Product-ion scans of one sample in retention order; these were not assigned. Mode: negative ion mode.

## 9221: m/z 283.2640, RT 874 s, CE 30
Peak m/z	rel_int
201.0251	1
283.2642	100

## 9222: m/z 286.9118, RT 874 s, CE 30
Peak m/z	rel_int
232.9245	100

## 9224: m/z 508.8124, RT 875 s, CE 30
Peak m/z	rel_int
412.8248	4
490.8019	35
508.8126	100

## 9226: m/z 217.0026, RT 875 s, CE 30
Peak m/z	rel_int
59.0127	100
174.9917	48
217.0026	38

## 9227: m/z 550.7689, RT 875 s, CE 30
Peak m/z	rel_int
56.0564	2
69.9112	2
169.9892	2
230.7686	2
274.8813	12
363.2998	2
508.8107	3
532.7582	56
545.1197	2
550.7692	100

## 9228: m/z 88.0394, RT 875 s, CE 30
Peak m/z	rel_int
56.0499	1
72.0906	1
78.9426	1
88.0393	100

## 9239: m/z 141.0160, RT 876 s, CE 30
Peak m/z	rel_int
50.1553	5
59.0127	100
89.5674	6
108.4479	5
117.7891	5

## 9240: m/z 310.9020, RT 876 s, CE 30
Peak m/z	rel_int
274.8808	100
292.8914	58

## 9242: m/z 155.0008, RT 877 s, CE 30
Peak m/z	rel_int
59.0127	100

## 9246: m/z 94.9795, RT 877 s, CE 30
Peak m/z	rel_int
76.9689	100
94.9796	26

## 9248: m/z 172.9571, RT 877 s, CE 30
Peak m/z	rel_int
154.9465	100
172.9572	13

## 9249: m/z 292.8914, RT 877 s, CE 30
Peak m/z	rel_int
232.9245	22
274.8809	100
292.8915	24

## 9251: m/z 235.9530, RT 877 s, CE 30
Peak m/z	rel_int
61.9873	100
217.9093	3

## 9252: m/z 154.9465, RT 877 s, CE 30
Peak m/z	rel_int
59.0127	100
154.9465	27

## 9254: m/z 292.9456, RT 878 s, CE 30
Peak m/z	rel_int
232.9244	20
274.8808	100

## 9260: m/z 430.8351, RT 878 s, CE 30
Peak m/z	rel_int
412.8248	100

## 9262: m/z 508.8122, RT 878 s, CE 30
Peak m/z	rel_int
412.8251	5
490.8018	46
508.8125	100

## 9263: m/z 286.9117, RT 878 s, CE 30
Peak m/z	rel_int
232.9244	100

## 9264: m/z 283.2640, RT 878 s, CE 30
Peak m/z	rel_int
201.0251	1
283.2641	100

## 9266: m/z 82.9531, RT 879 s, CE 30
Peak m/z	rel_int
66.9581	4
82.9531	100

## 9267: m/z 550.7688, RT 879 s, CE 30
Peak m/z	rel_int
86.0638	2
98.9437	3
237.8863	2
274.8808	10
373.8669	3
471.1193	2
500.7733	3
508.8130	2
532.7584	55
550.7693	100

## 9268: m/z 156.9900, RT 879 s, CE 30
Peak m/z	rel_int
59.0128	100
61.0170	6

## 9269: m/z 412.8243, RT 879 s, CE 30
Peak m/z	rel_int
82.9531	3
370.8688	1
412.8249	100

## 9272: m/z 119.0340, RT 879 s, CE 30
Peak m/z	rel_int
55.9428	82
59.7138	86
67.7616	100
73.1790	99
90.3792	99
93.3363	88
114.9505	94

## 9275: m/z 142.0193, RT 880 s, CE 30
Peak m/z	rel_int
59.0127	100
60.0160	85
70.2999	10
71.6964	12
73.8691	12
86.6889	11
103.3285	12
107.2739	10
133.7730	11

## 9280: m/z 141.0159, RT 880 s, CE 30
Peak m/z	rel_int
56.0215	5
58.0390	5
59.0127	100
63.0432	5
107.1387	4

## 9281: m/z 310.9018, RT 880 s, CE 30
Peak m/z	rel_int
274.8808	100
292.8914	56

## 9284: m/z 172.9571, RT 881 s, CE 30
Peak m/z	rel_int
154.9466	100
172.9572	13

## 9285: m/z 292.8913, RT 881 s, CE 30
Peak m/z	rel_int
232.9244	22
274.8808	100
292.8914	24

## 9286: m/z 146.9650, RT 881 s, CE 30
Peak m/z	rel_int
61.9872	100
67.3820	3
79.1695	3
105.5213	3
107.2775	3
117.3495	3
125.8271	3

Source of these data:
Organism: Mus musculus
Mass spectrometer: Thermo Q Exactive HF-X Orbitrap
Study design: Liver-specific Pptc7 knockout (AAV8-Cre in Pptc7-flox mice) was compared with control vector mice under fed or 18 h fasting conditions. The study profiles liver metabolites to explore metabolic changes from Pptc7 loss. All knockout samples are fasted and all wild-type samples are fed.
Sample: genotype: wild type; material: Liver; treatment: fed (control); extract: acetonitrile/methanol/water 4/4/2; method: HILIC negative mode
Title: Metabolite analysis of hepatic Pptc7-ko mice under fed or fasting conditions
